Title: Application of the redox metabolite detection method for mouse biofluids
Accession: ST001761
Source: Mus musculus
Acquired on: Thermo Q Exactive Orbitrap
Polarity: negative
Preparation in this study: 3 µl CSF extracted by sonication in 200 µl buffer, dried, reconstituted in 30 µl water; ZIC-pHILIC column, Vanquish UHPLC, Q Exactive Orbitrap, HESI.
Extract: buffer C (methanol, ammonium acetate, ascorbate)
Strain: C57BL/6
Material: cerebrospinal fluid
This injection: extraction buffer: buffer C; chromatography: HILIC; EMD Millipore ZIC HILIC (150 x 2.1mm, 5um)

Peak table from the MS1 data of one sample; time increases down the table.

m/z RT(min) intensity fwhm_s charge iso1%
277.000 6.41 9.1e4 9 - -
266.151 6.41 3.1e4 9 - -
260.969 6.41 2.3e4 6 - -
326.020 6.41 2.2e4 8 - -
146.046 6.42 9.8e4 15 - -
272.972 6.42 8.7e4 5 - -
335.029 6.42 7.8e4 6 - -
106.981 6.42 7.8e4 9 - -
172.025 6.42 7.2e4 14 - -
125.991 6.42 6.3e4 11 - -
320.990 6.42 6.3e4 9 - -
315.003 6.42 5.8e4 6 - -
339.001 6.42 5.2e4 9 - -
146.973 6.42 5.2e4 11 - -
79.957 6.42 4.2e4 8 - -
86.033 6.42 3.6e4 42 - -
257.239 6.42 3.4e4 3 - -
381.032 6.42 2.9e4 34 - -
299.008 6.42 2.9e4 4 - -
114.936 6.42 2.8e4 15 - -
390.981 6.42 2.8e4 26 - -
268.236 6.42 2.0e4 6 - -
385.052 6.42 2.0e4 3 - -
360.983 6.42 2.0e4 14 - -
267.144 6.42 1.9e4 21 - -
298.156 6.42 1.8e4 12 - -
516.988 6.42 1.8e4 8 - -
294.180 6.44 3.1e4 17 - -
246.989 6.44 3.4e4 8 - -
129.015 6.44 3.3e4 6 - -
144.958 6.44 2.4e4 11 - -
232.925 6.44 2.4e4 4 - -
122.976 6.44 2.3e4 14 - -
123.009 6.44 2.2e4 6 - -
93.019 6.47 3.2e4 5 - -
166.044 6.47 2.9e4 17 - -
182.964 6.47 1.9e4 12 - -
233.191 6.47 1.8e4 5 - -
300.961 6.47 1.8e4 11 - -
250.153 6.47 1.6e4 9 - -
